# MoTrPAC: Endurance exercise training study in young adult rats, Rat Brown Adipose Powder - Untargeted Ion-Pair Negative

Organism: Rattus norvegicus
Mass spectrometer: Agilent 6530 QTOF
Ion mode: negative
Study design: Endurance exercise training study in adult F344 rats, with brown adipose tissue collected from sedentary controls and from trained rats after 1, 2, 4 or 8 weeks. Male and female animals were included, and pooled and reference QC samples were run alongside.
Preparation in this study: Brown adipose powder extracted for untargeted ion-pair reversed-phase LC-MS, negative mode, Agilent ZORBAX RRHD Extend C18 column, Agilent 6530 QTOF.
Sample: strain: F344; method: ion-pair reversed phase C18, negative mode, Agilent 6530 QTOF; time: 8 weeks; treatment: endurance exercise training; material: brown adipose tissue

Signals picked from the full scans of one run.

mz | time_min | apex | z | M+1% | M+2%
279.039 | 2.48 | 2.8e3 | - | - | -
303.083 | 2.48 | 2.8e3 | - | - | -
611.180 | 2.48 | 2.7e3 | - | - | -
505.086 | 2.48 | 2.7e3 | - | - | -
572.099 | 2.48 | 2.5e3 | - | - | -
466.035 | 2.48 | 2.5e3 | - | - | -
452.083 | 2.49 | 1.1e4 | 1 | 21 | -
487.132 | 2.49 | 7.6e3 | - | - | -
546.040 | 2.49 | 5.6e3 | - | - | -
464.038 | 2.49 | 4.6e3 | - | - | -
548.036 | 2.49 | 3.7e3 | - | - | -
407.067 | 2.49 | 3.4e3 | - | - | -
512.081 | 2.49 | 3.4e3 | - | - | -
610.072 | 2.49 | 3.3e3 | - | - | -
472.126 | 2.49 | 3.1e3 | - | - | -
630.042 | 2.49 | 2.6e3 | - | - | -
576.106 | 2.49 | 2.5e3 | - | - | -
359.003 | 2.51 | 1.4e4 | 1 | 18 | -
325.065 | 2.51 | 1.3e4 | 1 | 15 | -
534.084 | 2.51 | 6.3e3 | - | - | -
552.059 | 2.51 | 6.0e3 | - | - | -
401.051 | 2.51 | 5.0e3 | - | - | -
528.068 | 2.51 | 3.8e3 | - | - | -
554.128 | 2.51 | 3.3e3 | - | - | -
382.981 | 2.51 | 3.1e3 | - | - | -
347.048 | 2.51 | 2.9e3 | - | - | -
488.049 | 2.51 | 2.8e3 | - | - | -
467.950 | 2.51 | 2.8e3 | - | - | -
506.022 | 2.51 | 2.6e3 | - | - | -
554.056 | 2.51 | 2.6e3 | - | - | -
570.052 | 2.51 | 2.5e3 | - | - | -
616.087 | 2.51 | 2.5e3 | - | - | -
412.067 | 2.51 | 2.5e3 | - | - | -
441.006 | 2.53 | 6.8e3 | 1 | 29 | 49
423.032 | 2.53 | 4.9e3 | - | - | -
628.042 | 2.53 | 4.7e3 | - | - | -
458.102 | 2.53 | 3.8e3 | - | - | -
134.047 | 2.53 | 3.6e3 | - | - | -
523.010 | 2.53 | 2.9e3 | - | - | -
449.978 | 2.53 | 2.7e3 | - | - | -
287.162 | 2.54 | 3.8e3 | - | - | -
588.026 | 2.54 | 2.6e3 | - | - | -
720.973 | 2.56 | 2.9e3 | - | - | -
582.003 | 2.56 | 2.6e3 | - | - | -
398.982 | 2.58 | 1.1e4 | 1 | 21 | -
456.996 | 2.58 | 8.4e3 | 1 | 19 | -
392.965 | 2.58 | 8.0e3 | - | - | -
638.974 | 2.58 | 6.2e3 | - | - | -
387.027 | 2.58 | 3.7e3 | - | - | -
394.961 | 2.58 | 3.3e3 | - | - | -
314.872 | 2.58 | 3.1e3 | - | - | -
658.942 | 2.58 | 2.7e3 | - | - | -
216.854 | 2.59 | 1.3e4 | - | - | -
480.985 | 2.59 | 1.0e4 | - | - | -
556.971 | 2.59 | 9.5e3 | - | - | -
538.997 | 2.59 | 6.6e3 | - | - | -
574.950 | 2.59 | 5.0e3 | - | - | -
305.023 | 2.59 | 4.7e3 | - | - | -
143.992 | 2.59 | 4.3e3 | - | - | -
494.938 | 2.59 | 3.6e3 | - | - | -
410.939 | 2.59 | 3.4e3 | - | - | -
234.866 | 2.59 | 2.9e3 | - | - | -
390.861 | 2.59 | 2.5e3 | - | - | -
374.993 | 2.61 | 1.0e4 | 1 | 19 | -
422.998 | 2.61 | 6.1e3 | - | - | -
558.966 | 2.61 | 5.2e3 | 1 | 32 | -
476.964 | 2.61 | 4.7e3 | 1 | 32 | -
562.987 | 2.61 | 4.0e3 | - | - | -
396.876 | 2.61 | 3.3e3 | - | - | -
529.923 | 2.61 | 3.2e3 | - | - | -
640.967 | 2.61 | 3.0e3 | - | - | -
435.965 | 2.61 | 3.0e3 | - | - | -
518.951 | 2.61 | 2.8e3 | - | - | -
554.876 | 2.61 | 2.5e3 | - | - | -
714.947 | 2.61 | 2.5e3 | - | - | -
531.980 | 2.61 | 2.5e3 | - | - | -
463.012 | 2.63 | 1.1e4 | - | - | -
316.979 | 2.63 | 9.4e3 | - | - | -
482.983 | 2.63 | 5.0e3 | - | - | -
296.900 | 2.63 | 4.8e3 | - | - | -
545.013 | 2.63 | 4.5e3 | - | - | -
576.940 | 2.63 | 4.3e3 | - | - | -
505.001 | 2.63 | 4.1e3 | - | - | -
598.957 | 2.63 | 3.9e3 | - | - | -
378.904 | 2.63 | 3.8e3 | - | - | -
580.985 | 2.63 | 3.7e3 | - | - | -
510.935 | 2.63 | 3.6e3 | - | - | -
267.935 | 2.63 | 3.3e3 | - | - | -
632.956 | 2.63 | 3.2e3 | - | - | -
532.921 | 2.63 | 3.1e3 | 1 | 32 | 103
552.886 | 2.63 | 2.6e3 | - | - | -
674.935 | 2.63 | 2.6e3 | - | - | -
436.074 | 2.63 | 2.5e3 | - | - | -
474.968 | 2.64 | 1.0e4 | - | - | -
232.869 | 2.64 | 6.1e3 | - | - | -
498.982 | 2.64 | 5.1e3 | - | - | -
318.976 | 2.64 | 5.0e3 | - | - | -
620.999 | 2.64 | 4.6e3 | - | - | -
249.979 | 2.64 | 4.5e3 | - | - | -
429.949 | 2.64 | 3.6e3 | - | - | -
532.926 | 2.64 | 3.4e3 | - | - | -
592.938 | 2.64 | 3.3e3 | - | - | -
334.976 | 2.64 | 3.2e3 | - | - | -
511.952 | 2.64 | 3.2e3 | - | - | -
616.926 | 2.64 | 3.0e3 | - | - | -
270.943 | 2.64 | 2.7e3 | - | - | -
452.923 | 2.64 | 2.5e3 | - | - | -
522.969 | 2.64 | 2.5e3 | - | - | -
472.864 | 2.64 | 2.5e3 | - | - | -
557.972 | 2.64 | 2.5e3 | - | - | -
516.955 | 2.66 | 6.1e3 | 1 | 33 | -
400.978 | 2.66 | 5.0e3 | 1 | 38 | -
223.020 | 2.66 | 3.2e3 | - | - | -
492.946 | 2.66 | 3.1e3 | - | - | -
550.888 | 2.66 | 2.7e3 | - | - | -
650.929 | 2.66 | 2.7e3 | - | - | -
416.978 | 2.68 | 4.6e3 | - | - | -
440.968 | 2.68 | 3.1e3 | - | - | -
514.957 | 2.68 | 2.6e3 | - | - | -
450.924 | 2.69 | 3.0e3 | - | - | -
370.922 | 2.69 | 2.8e3 | - | - | -
256.996 | 2.76 | 2.7e3 | - | - | -
174.992 | 2.78 | 2.6e3 | - | - | -
327.005 | 2.99 | 3.6e3 | - | - | -
305.023 | 3.03 | 5.5e3 | - | - | -
129.061 | 3.04 | 8.8e3 | 1 | 12 | -
287.050 | 3.04 | 3.8e3 | - | - | -
387.117 | 3.11 | 6.9e3 | 1 | 20 | -
1051.946 | 3.11 | 6.4e3 | 1 | 36 | -
982.997 | 3.11 | 3.9e3 | - | - | -
276.941 | 3.12 | 4.8e3 | - | - | -
358.947 | 3.16 | 3.2e3 | - | - | -
494.935 | 3.17 | 2.9e3 | - | - | -
294.914 | 3.17 | 2.5e3 | - | - | -
217.854 | 3.19 | 3.6e3 | - | - | -
376.920 | 3.21 | 2.6e3 | - | - | -
434.950 | 3.24 | 5.3e3 | - | - | -
440.966 | 3.26 | 3.4e3 | - | - | -
576.937 | 3.27 | 3.0e3 | 1 | 34 | -
492.945 | 3.27 | 2.9e3 | - | - | -
505.000 | 3.27 | 2.8e3 | - | - | -
511.951 | 3.29 | 2.9e3 | - | - | -
176.988 | 3.32 | 2.9e3 | - | - | -
370.921 | 3.34 | 3.2e3 | - | - | -
416.979 | 3.36 | 4.4e3 | - | - | -
529.924 | 3.36 | 3.6e3 | - | - | -
574.950 | 3.36 | 3.5e3 | - | - | -
412.933 | 3.39 | 2.7e3 | - | - | -
494.935 | 3.39 | 2.5e3 | - | - | -
365.919 | 3.51 | 4.8e3 | - | - | -
352.946 | 3.51 | 3.1e3 | - | - | -
498.982 | 3.54 | 5.1e3 | - | - | -
158.939 | 3.56 | 1.0e4 | - | - | -
368.924 | 3.56 | 3.4e3 | - | - | -
518.950 | 3.56 | 2.6e3 | - | - | -
340.994 | 3.57 | 5.5e3 | - | - | -
422.997 | 3.57 | 5.3e3 | - | - | -
232.976 | 3.57 | 2.6e3 | - | - | -
390.861 | 3.57 | 2.5e3 | - | - | -
435.964 | 3.59 | 3.3e3 | - | - | -
249.978 | 3.61 | 7.9e3 | 1 | 12 | -
189.957 | 3.61 | 4.0e3 | - | - | -
410.938 | 3.61 | 3.1e3 | - | - | -
347.946 | 3.62 | 3.5e3 | - | - | -
334.977 | 3.62 | 3.3e3 | - | - | -
267.935 | 3.64 | 5.6e3 | - | - | -
447.921 | 3.64 | 4.2e3 | - | - | -
118.926 | 3.64 | 3.6e3 | - | - | -
429.949 | 3.64 | 3.4e3 | - | - | -
383.014 | 3.64 | 3.0e3 | - | - | -
291.989 | 3.66 | 9.4e3 | - | - | -
349.077 | 3.66 | 8.1e3 | 1 | 12 | -
443.035 | 3.66 | 6.2e3 | 1 | 25 | 45
425.062 | 3.66 | 5.1e3 | - | - | -
507.066 | 3.66 | 2.9e3 | - | - | -
465.018 | 3.66 | 2.9e3 | - | - | -
251.974 | 3.66 | 2.6e3 | - | - | -
117.929 | 3.67 | 6.0e3 | - | - | -
535.154 | 3.67 | 5.7e3 | 1 | 30 | -
440.028 | 3.67 | 3.0e3 | 1 | 31 | -
385.010 | 3.69 | 3.8e3 | 1 | 28 | -
326.017 | 3.69 | 3.8e3 | - | - | -
244.014 | 3.69 | 3.4e3 | - | - | -
452.074 | 3.69 | 2.9e3 | - | - | -
436.108 | 3.71 | 7.2e3 | 1 | 21 | -
168.027 | 3.71 | 6.3e3 | - | - | -
261.987 | 3.71 | 3.0e3 | - | - | -
414.127 | 3.72 | 1.2e4 | 1 | 25 | -
366.999 | 3.72 | 7.1e3 | - | - | -
353.028 | 3.72 | 6.4e3 | 1 | 18 | -
351.015 | 3.72 | 4.8e3 | 1 | 17 | -
500.081 | 3.72 | 2.9e3 | 1 | 26 | -
372.995 | 3.72 | 2.6e3 | - | - | -
349.019 | 3.74 | 1.1e4 | - | - | -
215.961 | 3.77 | 1.2e4 | 1 | 13 | -
346.011 | 3.77 | 1.1e4 | 1 | 31 | -
201.981 | 3.77 | 6.8e3 | - | - | -
227.960 | 3.77 | 5.8e3 | 1 | 21 | -
100.933 | 3.77 | 4.7e3 | - | - | -
478.100 | 3.77 | 4.1e3 | - | - | -
132.923 | 3.79 | 9.0e3 | - | - | -
115.921 | 3.79 | 7.1e3 | - | - | -
102.056 | 3.79 | 6.9e3 | - | - | -
99.926 | 3.79 | 6.3e3 | - | - | -
128.035 | 3.79 | 2.6e3 | - | - | -
678.063 | 3.81 | 2.6e3 | 1 | 32 | -
515.046 | 3.82 | 5.1e3 | - | - | -
516.048 | 3.82 | 2.9e3 | 1 | 36 | -
371.001 | 3.84 | 6.2e3 | - | - | -
337.063 | 3.84 | 5.8e3 | - | - | -
522.062 | 3.84 | 3.8e3 | - | - | -
537.029 | 3.84 | 3.1e3 | 1 | 57 | -
261.987 | 3.86 | 3.3e3 | - | - | -
359.045 | 3.86 | 2.8e3 | - | - | -
214.988 | 3.86 | 2.6e3 | - | - | -
368.000 | 3.86 | 2.4e3 | - | - | -
467.039 | 3.87 | 3.4e3 | - | - | -
258.981 | 3.87 | 3.1e3 | - | - | -
436.109 | 3.89 | 6.4e3 | - | - | -
303.050 | 3.91 | 2.5e3 | - | - | -
385.010 | 3.92 | 4.4e3 | 1 | 36 | -
114.934 | 3.92 | 3.8e3 | - | - | -
500.949 | 3.92 | 2.6e3 | - | - | -
535.154 | 3.94 | 7.3e3 | 1 | 28 | -
349.077 | 3.94 | 6.8e3 | 1 | 15 | -
443.035 | 3.94 | 6.4e3 | 1 | 25 | 42
425.063 | 3.94 | 6.1e3 | 1 | 22 | -
383.014 | 3.94 | 3.8e3 | - | - | -
557.136 | 3.94 | 2.8e3 | - | - | -
134.895 | 3.94 | 2.7e3 | - | - | -
492.948 | 3.94 | 2.5e3 | - | - | -
117.929 | 3.96 | 6.3e3 | - | - | -
440.028 | 3.96 | 4.0e3 | - | - | -
406.992 | 3.96 | 2.5e3 | - | - | -
507.066 | 3.97 | 2.7e3 | - | - | -
482.983 | 3.97 | 2.7e3 | - | - | -
216.854 | 3.99 | 5.8e3 | - | - | -
534.925 | 3.99 | 3.0e3 | - | - | -
491.964 | 4.01 | 2.5e3 | - | - | -
474.967 | 4.02 | 5.9e3 | - | - | -
480.985 | 4.02 | 5.2e3 | - | - | -
456.995 | 4.02 | 4.2e3 | 1 | 25 | -
463.012 | 4.02 | 4.1e3 | - | - | -
400.982 | 4.02 | 3.2e3 | - | - | -
574.948 | 4.02 | 3.2e3 | - | - | -
510.935 | 4.02 | 2.5e3 | - | - | -
392.965 | 4.04 | 7.1e3 | - | - | -
347.946 | 4.04 | 4.9e3 | - | - | -
556.971 | 4.04 | 4.8e3 | - | - | -
434.951 | 4.04 | 4.4e3 | - | - | -
416.978 | 4.04 | 3.5e3 | - | - | -
598.959 | 4.04 | 2.9e3 | - | - | -
370.921 | 4.04 | 2.6e3 | - | - | -
299.006 | 4.06 | 1.0e4 | - | - | -
374.992 | 4.06 | 6.8e3 | - | - | -
422.996 | 4.06 | 5.0e3 | - | - | -
498.982 | 4.06 | 4.3e3 | - | - | -
340.994 | 4.06 | 4.2e3 | - | - | -
576.938 | 4.06 | 2.8e3 | - | - | -
352.948 | 4.06 | 2.6e3 | - | - | -
368.924 | 4.07 | 3.8e3 | - | - | -
492.943 | 4.07 | 3.0e3 | 1 | 44 | -
334.977 | 4.07 | 2.8e3 | - | - | -
234.865 | 4.07 | 2.8e3 | - | - | -
218.006 | 4.07 | 2.7e3 | - | - | -
396.876 | 4.07 | 2.6e3 | - | - | -
450.923 | 4.07 | 2.5e3 | - | - | -
316.979 | 4.09 | 6.8e3 | - | - | -
381.009 | 4.09 | 6.6e3 | - | - | -
435.966 | 4.09 | 3.7e3 | - | - | -
394.961 | 4.09 | 3.5e3 | - | - | -
412.934 | 4.09 | 2.9e3 | - | - | -
440.968 | 4.09 | 2.5e3 | - | - | -
516.955 | 4.11 | 4.0e3 | - | - | -
455.994 | 4.11 | 2.8e3 | - | - | -
244.013 | 4.12 | 4.3e3 | - | - | -
199.851 | 4.12 | 3.5e3 | - | - | -
318.975 | 4.12 | 3.2e3 | - | - | -
331.981 | 4.12 | 2.6e3 | - | - | -
531.920 | 4.14 | 2.6e3 | - | - | -
315.081 | 4.14 | 2.5e3 | - | - | -
130.944 | 4.16 | 6.3e3 | - | - | -
236.972 | 4.17 | 8.8e3 | 1 | 15 | -
410.938 | 4.17 | 3.4e3 | 1 | 31 | -
251.975 | 4.17 | 3.3e3 | - | - | -
353.963 | 4.17 | 2.8e3 | - | - | -
449.917 | 4.17 | 2.6e3 | - | - | -
429.949 | 4.19 | 5.3e3 | 1 | 24 | -
511.953 | 4.19 | 4.3e3 | - | - | -
638.971 | 4.19 | 2.6e3 | - | - | -
267.935 | 4.21 | 8.2e3 | 1 | 21 | -
558.961 | 4.21 | 2.7e3 | - | - | -
390.860 | 4.21 | 2.5e3 | - | - | -
141.017 | 4.22 | 1.1e4 | - | - | -
398.982 | 4.22 | 6.9e3 | - | - | -
289.882 | 4.22 | 3.1e3 | - | - | -
538.998 | 4.22 | 3.0e3 | - | - | -
447.921 | 4.24 | 5.4e3 | - | - | -
529.924 | 4.24 | 4.8e3 | - | - | -
59.014 | 4.24 | 4.0e3 | - | - | -
476.964 | 4.24 | 3.1e3 | - | - | -
598.957 | 4.24 | 2.6e3 | - | - | -
494.937 | 4.26 | 3.2e3 | - | - | -
611.921 | 4.26 | 2.5e3 | - | - | -
232.869 | 4.27 | 5.7e3 | - | - | -
118.926 | 4.27 | 3.2e3 | - | - | -
124.008 | 4.29 | 4.2e3 | - | - | -
229.998 | 4.32 | 6.5e3 | - | - | -
247.972 | 4.32 | 3.3e3 | - | - | -
231.956 | 4.34 | 8.1e3 | - | - | -
282.085 | 4.34 | 3.2e3 | - | - | -
309.032 | 4.34 | 3.1e3 | - | - | -
436.052 | 4.36 | 9.9e3 | 1 | 15 | -
317.979 | 4.36 | 9.5e3 | - | - | -
320.987 | 4.36 | 7.4e3 | - | - | -
244.963 | 4.36 | 5.2e3 | - | - | -
200.973 | 4.36 | 4.0e3 | - | - | -
442.069 | 4.36 | 4.0e3 | - | - | -
115.921 | 4.36 | 3.8e3 | - | - | -
386.987 | 4.36 | 3.7e3 | - | - | -
472.998 | 4.36 | 3.5e3 | - | - | -
324.998 | 4.36 | 3.5e3 | - | - | -
322.983 | 4.36 | 2.6e3 | - | - | -
480.018 | 4.36 | 2.6e3 | - | - | -
143.975 | 4.36 | 2.5e3 | - | - | -
415.123 | 4.36 | 2.5e3 | - | - | -
303.015 | 4.37 | 6.1e3 | - | - | -
304.984 | 4.37 | 2.8e3 | - | - | -
318.982 | 4.39 | 3.5e3 | - | - | -
322.040 | 4.41 | 2.8e3 | - | - | -
368.964 | 4.41 | 2.6e3 | - | - | -
335.049 | 4.44 | 1.1e4 | - | - | -
166.012 | 4.44 | 3.0e3 | - | - | -
197.032 | 4.47 | 1.2e4 | - | - | -
342.983 | 4.47 | 4.2e3 | - | - | -
300.952 | 4.47 | 3.5e3 | - | - | -
325.010 | 4.47 | 2.8e3 | - | - | -
341.001 | 4.49 | 3.5e3 | - | - | -
364.967 | 4.51 | 3.4e3 | - | - | -
492.943 | 4.51 | 2.6e3 | - | - | -
392.965 | 4.56 | 5.1e3 | - | - | -
365.135 | 4.56 | 4.8e3 | 1 | 31 | -
463.011 | 4.56 | 3.0e3 | - | - | -
516.955 | 4.57 | 3.3e3 | - | - | -
334.976 | 4.57 | 2.6e3 | - | - | -
576.937 | 4.59 | 2.5e3 | - | - | -
398.982 | 4.61 | 6.4e3 | - | - | -
429.949 | 4.61 | 5.7e3 | - | - | -
232.869 | 4.61 | 4.5e3 | - | - | -
556.970 | 4.61 | 3.4e3 | - | - | -
299.006 | 4.62 | 8.6e3 | 1 | 14 | -
381.009 | 4.62 | 5.1e3 | - | - | -
480.985 | 4.62 | 3.9e3 | - | - | -
423.000 | 4.62 | 3.8e3 | - | - | -
374.992 | 4.64 | 5.6e3 | - | - | -
474.968 | 4.64 | 5.0e3 | - | - | -
511.952 | 4.64 | 4.7e3 | - | - | -
340.996 | 4.64 | 3.8e3 | - | - | -
498.984 | 4.64 | 2.9e3 | - | - | -
456.996 | 4.66 | 3.6e3 | - | - | -
494.937 | 4.66 | 2.6e3 | - | - | -
124.008 | 4.70 | 3.6e3 | - | - | -
580.024 | 4.70 | 2.6e3 | - | - | -
509.122 | 4.72 | 6.9e3 | 1 | 35 | -
501.027 | 4.72 | 4.8e3 | - | - | -
394.945 | 4.72 | 4.8e3 | 1 | 41 | -
173.102 | 4.72 | 4.7e3 | - | - | -
451.114 | 4.72 | 4.1e3 | - | - | -
337.927 | 4.72 | 3.7e3 | - | - | -
550.149 | 4.72 | 3.7e3 | - | - | -
470.977 | 4.72 | 3.6e3 | - | - | -
346.056 | 4.72 | 3.1e3 | - | - | -
436.150 | 4.72 | 2.8e3 | - | - | -
585.011 | 4.72 | 2.7e3 | - | - | -
512.983 | 4.72 | 2.7e3 | - | - | -
461.018 | 4.72 | 2.5e3 | - | - | -
442.084 | 4.74 | 1.2e4 | 1 | 38 | -
427.119 | 4.74 | 9.7e3 | 1 | 23 | -
340.034 | 4.74 | 9.4e3 | 1 | 20 | 35
500.003 | 4.74 | 7.0e3 | - | - | -
445.092 | 4.74 | 6.3e3 | 1 | 43 | 41
372.993 | 4.74 | 5.8e3 | - | - | -
532.176 | 4.74 | 5.2e3 | - | - | -
524.087 | 4.74 | 4.7e3 | 1 | 37 | -
498.021 | 4.74 | 4.5e3 | 1 | 36 | -
173.962 | 4.74 | 4.4e3 | - | - | -
360.163 | 4.74 | 4.2e3 | - | - | -
527.095 | 4.74 | 4.1e3 | 1 | 35 | 55
478.050 | 4.74 | 3.8e3 | - | - | -
280.013 | 4.74 | 3.8e3 | - | - | -
485.034 | 4.74 | 3.7e3 | - | - | -
433.136 | 4.74 | 3.4e3 | - | - | -
614.180 | 4.74 | 3.4e3 | - | - | -
103.921 | 4.74 | 3.2e3 | - | - | -
398.094 | 4.74 | 3.1e3 | - | - | -
609.100 | 4.74 | 3.1e3 | - | - | -
334.921 | 4.74 | 3.1e3 | - | - | -
295.015 | 4.74 | 3.1e3 | - | - | -
502.105 | 4.74 | 2.7e3 | - | - | -
331.091 | 4.74 | 2.6e3 | - | - | -
